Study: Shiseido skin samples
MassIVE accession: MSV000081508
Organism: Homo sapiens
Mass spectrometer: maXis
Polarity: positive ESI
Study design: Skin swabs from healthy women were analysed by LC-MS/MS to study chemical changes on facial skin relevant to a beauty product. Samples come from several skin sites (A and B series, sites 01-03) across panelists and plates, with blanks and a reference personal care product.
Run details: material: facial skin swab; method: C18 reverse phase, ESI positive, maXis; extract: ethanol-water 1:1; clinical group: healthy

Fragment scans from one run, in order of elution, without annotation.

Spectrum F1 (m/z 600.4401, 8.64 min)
{(81.0334, 199)  (115.0771, 332)  (115.1149, 385)  (115.1301, 266)  (117.0931, 484)  (135.1041, 410)  (159.1344, 163)  (173.1571, 913)  (175.1341, 999)  (189.1479, 235)  (231.1950, 473)  (235.0090, 260)  (249.2054, 177)  (287.1407, 196)  (289.2368, 600)  (291.1946, 249)  (307.2445, 180)  (313.2004, 188)  (347.2765, 196)  (369.2650, 332)  (387.2574, 208)  (404.9372, 163)  (463.2361, 213)  (466.7119, 205)  (485.3435, 399)  (501.3448, 180)  (578.8585, 191)  (600.4337, 257)}

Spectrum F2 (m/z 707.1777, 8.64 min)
{(123.1181, 300)  (175.1345, 180)  (208.8910, 295)  (213.1175, 208)  (283.0349, 149)  (288.2038, 225)  (366.3492, 182)  (372.0999, 135)  (399.2301, 174)  (429.2752, 233)  (447.1176, 261)  (458.6920, 205)  (475.2278, 149)  (482.7740, 123)  (504.7467, 208)  (595.4313, 152)  (602.6870, 227)  (603.4042, 202)  (651.4686, 188)  (670.7181, 227)  (687.4608, 210)  (688.6888, 157)  (690.6526, 216)  (703.7904, 283)  (703.9553, 194)  (704.5345, 213)  (705.4647, 455)  (707.1704, 999)}

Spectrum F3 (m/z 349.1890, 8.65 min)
{(123.1144, 192)  (283.8777, 999)  (333.1557, 710)  (347.1821, 682)  (347.3103, 500)}

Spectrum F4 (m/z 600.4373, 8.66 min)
{(81.0302, 165)  (101.0951, 144)  (115.1126, 999)  (116.1136, 121)  (117.0926, 322)  (131.1103, 123)  (173.1549, 538)  (175.1338, 223)  (175.1590, 141)  (184.8856, 113)  (214.1541, 151)  (214.2392, 137)  (231.1927, 181)  (231.2098, 164)  (251.1842, 124)  (283.0246, 128)  (289.2427, 169)  (307.2423, 207)  (313.1969, 322)  (371.2584, 113)  (463.3505, 111)  (488.3323, 114)  (543.3073, 182)  (544.3802, 114)  (545.3842, 134)  (561.4028, 212)  (597.8778, 154)  (598.4426, 138)}

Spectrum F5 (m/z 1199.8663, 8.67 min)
{(284.2594, 38)  (327.2049, 28)  (485.2072, 28)  (689.9643, 22)  (737.5355, 27)  (752.4257, 36)  (758.6560, 28)  (902.5546, 30)  (911.7831, 25)  (927.6306, 17)  (946.4740, 26)  (978.8801, 31)  (1064.4860, 17)  (1082.4136, 28)  (1088.5510, 49)  (1134.5087, 28)  (1144.5428, 17)  (1159.6178, 19)  (1164.7725, 38)  (1181.5188, 36)  (1182.7533, 9)  (1184.9020, 13)  (1191.0807, 11)  (1194.9128, 19)  (1196.9313, 45)  (1197.9136, 38)  (1199.8571, 999)}

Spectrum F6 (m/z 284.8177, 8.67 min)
{(80.9454, 404)  (216.9271, 340)  (217.8934, 404)  (220.8671, 247)  (232.1189, 210)  (240.9180, 999)  (247.0515, 277)  (261.8926, 273)  (268.2763, 326)  (281.9078, 266)  (284.8156, 116)}

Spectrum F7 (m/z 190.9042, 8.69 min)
{(190.0970, 215)  (190.9033, 999)  (191.0898, 287)  (191.1479, 341)}

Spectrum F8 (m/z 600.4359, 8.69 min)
{(81.0337, 173)  (99.0427, 91)  (115.0840, 98)  (115.1115, 724)  (117.0892, 270)  (173.1129, 112)  (173.1551, 999)  (175.1351, 321)  (191.1675, 106)  (214.1494, 96)  (231.2019, 149)  (232.2215, 95)  (233.1747, 160)  (234.1931, 107)  (252.1743, 98)  (272.1945, 108)  (291.2180, 123)  (313.1837, 108)  (330.7467, 91)  (369.2664, 91)  (371.2432, 178)  (407.3019, 167)  (427.3036, 163)  (429.2859, 261)  (463.2334, 95)  (501.3317, 112)  (543.3865, 231)  (597.4142, 136)}

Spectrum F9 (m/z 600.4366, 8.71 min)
{(81.0325, 194)  (99.0836, 100)  (115.1123, 430)  (115.1362, 86)  (116.1135, 170)  (117.0917, 124)  (118.0951, 91)  (132.9870, 91)  (173.1547, 999)  (174.1557, 205)  (175.1384, 132)  (199.1706, 80)  (231.1965, 192)  (233.1738, 107)  (249.2181, 92)  (255.2373, 90)  (291.2197, 92)  (294.2160, 77)  (301.7163, 166)  (347.2783, 95)  (371.2412, 309)  (392.8963, 114)  (466.7325, 76)  (485.3444, 99)  (487.3203, 99)  (536.8229, 96)  (543.3788, 81)  (574.3495, 91)}

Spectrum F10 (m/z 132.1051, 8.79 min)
{(76.0610, 252)  (86.0788, 275)  (86.0987, 999)  (100.0175, 319)  (112.9528, 163)  (132.1035, 584)}

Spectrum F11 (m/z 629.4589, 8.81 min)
{(81.0298, 622)  (99.0793, 387)  (115.1145, 746)  (117.0914, 684)  (159.1369, 333)  (173.1518, 999)  (174.1534, 300)  (175.1363, 550)  (176.0632, 268)  (226.9488, 257)  (233.1813, 460)  (251.1864, 293)  (286.0086, 253)  (327.2254, 319)  (359.2570, 264)  (405.3266, 261)  (407.3300, 268)  (423.3369, 243)  (426.3055, 358)  (430.2851, 485)  (445.3318, 300)  (466.8709, 351)  (487.3202, 246)  (496.3892, 271)  (503.3618, 253)  (545.3773, 496)  (548.7929, 420)  (621.4647, 253)}

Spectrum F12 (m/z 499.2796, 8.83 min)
{(238.1672, 146)  (247.8851, 117)  (266.8317, 191)  (278.9010, 313)  (284.8073, 361)  (285.8099, 191)  (286.8140, 170)  (288.0867, 134)  (304.8293, 129)  (340.8366, 189)  (373.1384, 26)  (377.2207, 153)  (386.9140, 48)  (388.8151, 96)  (397.1579, 148)  (406.8090, 153)  (424.7657, 62)  (436.8557, 246)  (437.8709, 225)  (445.3272, 50)  (446.7293, 167)  (452.7803, 151)  (453.4283, 203)  (459.0582, 134)  (497.3458, 213)  (497.3994, 153)  (499.2739, 999)}
